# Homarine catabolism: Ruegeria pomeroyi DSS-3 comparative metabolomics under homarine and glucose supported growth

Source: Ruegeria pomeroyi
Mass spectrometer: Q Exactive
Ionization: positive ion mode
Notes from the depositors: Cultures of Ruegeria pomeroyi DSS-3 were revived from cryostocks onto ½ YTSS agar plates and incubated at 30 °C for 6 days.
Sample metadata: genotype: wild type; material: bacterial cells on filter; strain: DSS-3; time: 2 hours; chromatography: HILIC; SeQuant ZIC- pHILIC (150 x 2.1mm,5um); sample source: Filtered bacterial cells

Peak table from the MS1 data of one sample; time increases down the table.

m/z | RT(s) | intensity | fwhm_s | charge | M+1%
192.1748 | 374 | 3.9e4 | 5 | - | -
336.3260 | 375 | 3.5e4 | 100 | - | -
202.1801 | 375 | 2.9e4 | 5 | - | -
228.2322 | 375 | 2.7e4 | 21 | - | -
84.0580 | 375 | 2.6e4 | 21 | - | -
394.3524 | 375 | 2.1e4 | 18 | - | -
213.0936 | 375 | 2.0e4 | 13 | - | -
229.1991 | 376 | 4.0e4 | 87 | - | -
182.0480 | 376 | 3.7e4 | 13 | - | -
256.2634 | 376 | 3.5e4 | 56 | - | -
179.1624 | 376 | 3.0e4 | 68 | - | -
420.3318 | 376 | 2.9e4 | 10 | - | -
98.9846 | 376 | 2.9e4 | 27 | - | -
199.1805 | 376 | 2.7e4 | 9 | - | -
225.1961 | 376 | 1.9e4 | 6 | - | -
66.0346 | 377 | 3.4e4 | 26 | - | -
154.1226 | 377 | 2.5e4 | 44 | - | -
189.0733 | 377 | 2.2e4 | 10 | - | -
275.1751 | 377 | 2.1e4 | 9 | - | -
316.2844 | 378 | 3.1e4 | 12 | - | -
262.1243 | 378 | 2.9e4 | 26 | - | -
198.1279 | 378 | 2.5e4 | 43 | - | -
332.1618 | 378 | 2.6e4 | 5 | - | -
165.1387 | 378 | 2.4e4 | 59 | - | -
211.1693 | 378 | 2.3e4 | 49 | - | -
371.3631 | 378 | 1.9e4 | 25 | - | -
258.2791 | 378 | 1.8e4 | 32 | - | -
73.0767 | 379 | 1.7e5 | 6 | - | -
88.0762 | 379 | 1.5e5 | 17 | - | -
256.1655 | 379 | 5.1e4 | 56 | - | -
224.1644 | 379 | 2.0e4 | 7 | - | -
212.1645 | 379 | 1.7e4 | 31 | - | -
193.1588 | 379 | 1.7e4 | 55 | - | -
392.2875 | 380 | 2.9e4 | 65 | - | -
247.1652 | 380 | 1.7e4 | 46 | - | -
371.3267 | 380 | 1.7e4 | 38 | - | -
195.0272 | 381 | 6.8e4 | 30 | - | -
398.3738 | 381 | 3.4e4 | 17 | - | -
121.0722 | 381 | 2.4e4 | 12 | - | -
397.2695 | 381 | 1.8e4 | 62 | - | -
186.1853 | 382 | 2.2e4 | 23 | - | -
311.2328 | 382 | 2.1e4 | 41 | - | -
226.1801 | 384 | 4.2e4 | 56 | - | -
469.9382 | 385 | 1.6e4 | 12 | - | -
231.0723 | 387 | 4.7e4 | 31 | - | -
475.2972 | 387 | 1.8e4 | 23 | - | -
257.1496 | 389 | 1.7e4 | 54 | - | -
133.0635 | 392 | 2.2e4 | 12 | - | -
335.1576 | 392 | 1.9e4 | 59 | - | -
227.2004 | 392 | 1.7e4 | 23 | - | -
110.0716 | 396 | 1.7e5 | 4 | - | -
102.0666 | 396 | 1.3e5 | 4 | - | -
89.0715 | 396 | 1.3e5 | 4 | - | -
85.0766 | 396 | 1.2e5 | 4 | - | -
95.0609 | 396 | 1.2e5 | 8 | - | -
124.0870 | 396 | 1.2e5 | 4 | - | -
117.0661 | 396 | 1.0e5 | 4 | - | -
145.0971 | 396 | 1.0e5 | 4 | - | -
154.0975 | 396 | 9.6e4 | 5 | - | -
122.0715 | 396 | 8.8e4 | 4 | - | -
84.0562 | 396 | 8.7e4 | 4 | - | -
115.0869 | 396 | 8.4e4 | 5 | - | -
139.0974 | 396 | 7.9e4 | 6 | - | -
128.0819 | 396 | 7.1e4 | 5 | - | -
136.0870 | 396 | 6.8e4 | 4 | - | -
156.0768 | 396 | 6.6e4 | 7 | - | -
131.0816 | 396 | 6.5e4 | 4 | - | -
126.1027 | 396 | 5.9e4 | 6 | - | -
169.1084 | 396 | 5.7e4 | 5 | - | -
200.1336 | 396 | 5.0e4 | 7 | - | -
152.0819 | 396 | 4.9e4 | 7 | - | -
130.0612 | 396 | 4.4e4 | 4 | - | -
150.1026 | 396 | 2.7e4 | 14 | - | -
172.1088 | 396 | 2.6e4 | 9 | - | -
139.0502 | 399 | 3.8e4 | 6 | - | -
127.0727 | 400 | 6.6e4 | 31 | - | -
194.0674 | 400 | 3.4e4 | 19 | - | -
315.3005 | 401 | 5.1e4 | 61 | - | -
156.1019 | 401 | 4.3e4 | 77 | - | -
174.1125 | 401 | 1.7e4 | 45 | - | -
216.0493 | 402 | 2.5e4 | 20 | - | -
251.2229 | 403 | 1.6e4 | 24 | - | -
139.0502 | 404 | 4.5e4 | 5 | - | -
108.0560 | 405 | 1.9e5 | 5 | - | -
195.0877 | 405 | 1.9e5 | 4 | - | -
157.0972 | 405 | 1.9e5 | 4 | - | -
109.0763 | 405 | 1.9e5 | 4 | - | -
132.0768 | 405 | 1.7e5 | 5 | - | -
176.0929 | 405 | 1.7e5 | 5 | - | -
91.0507 | 405 | 1.6e5 | 4 | - | -
127.0615 | 405 | 1.4e5 | 4 | - | -
234.1347 | 405 | 1.3e5 | 6 | - | -
204.1242 | 405 | 1.3e5 | 4 | - | -
176.1394 | 405 | 1.3e5 | 4 | - | -
232.1194 | 405 | 1.3e5 | 4 | - | -
111.0668 | 405 | 1.2e5 | 4 | - | -
100.0397 | 405 | 1.2e5 | 4 | - | -
159.0765 | 405 | 1.1e5 | 4 | - | -
96.0561 | 405 | 1.0e5 | 4 | - | -
233.1141 | 405 | 1.0e5 | 6 | - | -
114.0552 | 405 | 1.0e5 | 4 | - | -
118.0615 | 405 | 9.8e4 | 7 | - | -
105.0668 | 405 | 9.1e4 | 5 | - | -
119.0822 | 405 | 8.8e4 | 5 | - | -
170.1288 | 405 | 8.8e4 | 4 | - | -
169.0972 | 405 | 8.5e4 | 7 | - | -
153.1022 | 405 | 8.1e4 | 7 | - | -
203.1042 | 405 | 7.3e4 | 9 | - | -
262.1422 | 405 | 7.2e4 | 5 | - | -
72.0451 | 405 | 6.9e4 | 4 | - | -
198.1237 | 405 | 6.6e4 | 6 | - | -
107.0607 | 405 | 5.6e4 | 4 | - | -
196.0820 | 405 | 5.3e4 | 7 | - | -
168.1237 | 405 | 4.9e4 | 5 | - | -
268.1040 | 405 | 4.5e4 | 5 | - | -
187.1077 | 405 | 4.2e4 | 6 | - | -
244.1186 | 405 | 4.1e4 | 6 | - | -
121.0762 | 405 | 4.1e4 | 4 | - | -
82.0657 | 405 | 4.0e4 | 4 | - | -
76.0764 | 405 | 3.7e4 | 11 | - | -
194.1289 | 405 | 3.4e4 | 7 | - | -
155.1178 | 405 | 3.3e4 | 4 | - | -
120.0559 | 405 | 3.3e4 | 7 | - | -
132.0657 | 405 | 3.0e4 | 5 | - | -
228.1233 | 405 | 2.9e4 | 12 | - | -
90.0919 | 409 | 1.1e5 | 21 | - | -
159.0277 | 409 | 5.2e4 | 23 | - | -
139.0502 | 412 | 3.4e4 | 9 | - | -
172.1696 | 413 | 2.6e4 | 22 | - | -
139.0502 | 418 | 3.6e4 | 8 | - | -
189.1234 | 418 | 3.1e4 | 30 | - | -
105.0700 | 418 | 1.6e4 | 15 | - | -
234.1488 | 419 | 3.3e4 | 41 | - | -
199.1693 | 419 | 1.7e4 | 60 | - | -
330.2638 | 420 | 1.7e4 | 53 | - | -
319.0545 | 421 | 2.1e4 | 24 | - | -
102.0554 | 422 | 6.9e4 | 23 | - | -
65.0267 | 422 | 2.2e4 | 61 | - | -
242.1580 | 422 | 1.7e4 | 20 | - | -
62.0608 | 423 | 1.9e5 | 179 | - | -
102.0343 | 423 | 1.7e4 | 24 | - | -
96.0813 | 424 | 2.5e4 | 59 | - | -
106.0753 | 424 | 2.0e4 | 37 | - | -
60.0582 | 425 | 9.8e4 | 26 | - | -
445.1649 | 425 | 4.5e4 | 20 | - | -
147.9837 | 425 | 1.7e4 | 8 | - | -
130.0500 | 426 | 7.3e4 | 25 | - | -
168.0655 | 426 | 5.0e4 | 14 | - | -
120.0809 | 426 | 2.3e4 | 18 | - | -
179.1259 | 426 | 2.0e4 | 18 | - | -
183.0741 | 427 | 3.1e4 | 37 | - | -
189.0733 | 428 | 2.2e4 | 14 | - | -
174.1853 | 428 | 1.9e4 | 52 | - | -
153.0909 | 428 | 1.7e4 | 50 | - | -
225.2073 | 429 | 1.1e5 | 159 | - | -
84.0450 | 429 | 5.3e4 | 32 | - | -
145.0495 | 429 | 2.8e4 | 22 | - | -
399.8908 | 429 | 2.3e4 | 19 | - | -
133.1053 | 430 | 4.7e4 | 22 | - | -
188.1281 | 430 | 2.4e4 | 61 | - | -
99.0922 | 430 | 2.4e4 | 6 | - | -
160.0969 | 430 | 2.0e4 | 10 | - | -
142.1169 | 430 | 1.9e4 | 58 | - | -
152.1008 | 431 | 6.5e4 | 26 | - | -
478.8649 | 431 | 2.9e4 | 10 | - | -
87.0639 | 431 | 1.8e4 | 40 | - | -
276.1077 | 431 | 1.8e4 | 24 | - | -
138.0883 | 432 | 1.6e5 | 26 | - | -
137.0821 | 432 | 6.6e4 | 9 | - | -
131.0816 | 432 | 2.3e4 | 6 | - | -
166.0830 | 432 | 2.1e4 | 15 | - | -
120.0657 | 432 | 1.8e4 | 44 | - | -
401.8869 | 432 | 1.8e4 | 25 | - | -
317.1916 | 432 | 1.7e4 | 14 | - | -
111.0808 | 432 | 1.7e4 | 55 | - | -
151.0970 | 433 | 3.6e4 | 9 | - | -
158.1540 | 433 | 2.8e4 | 38 | - | -
272.1425 | 433 | 2.3e4 | 10 | - | -
680.4798 | 433 | 2.3e4 | 17 | - | -
367.0939 | 433 | 2.3e4 | 19 | - | -
423.1824 | 433 | 2.2e4 | 17 | - | -
173.1285 | 433 | 1.8e4 | 18 | - | -
119.0716 | 434 | 3.0e4 | 27 | - | -
186.2216 | 434 | 3.0e4 | 12 | - | -
184.0580 | 434 | 2.3e4 | 15 | - | -
286.2488 | 434 | 2.1e4 | 13 | - | -
139.0916 | 434 | 1.8e4 | 15 | - | -
196.1160 | 435 | 1.5e5 | 24 | - | -
69.1335 | 435 | 2.4e4 | 12 | - | -
167.1543 | 435 | 2.3e4 | 12 | - | -
233.9147 | 435 | 1.7e4 | 6 | - | -
118.0517 | 436 | 1.4e5 | 5 | - | -
198.1253 | 436 | 7.7e4 | 20 | - | -
170.2604 | 436 | 5.7e4 | 11 | - | -
67.1194 | 436 | 4.4e4 | 21 | - | -
352.2593 | 436 | 3.9e4 | 17 | - | -
143.1179 | 436 | 3.5e4 | 15 | - | -
85.3372 | 436 | 3.3e4 | 10 | - | -
84.9290 | 436 | 3.3e4 | 13 | - | -
162.0954 | 436 | 2.6e4 | 23 | - | -
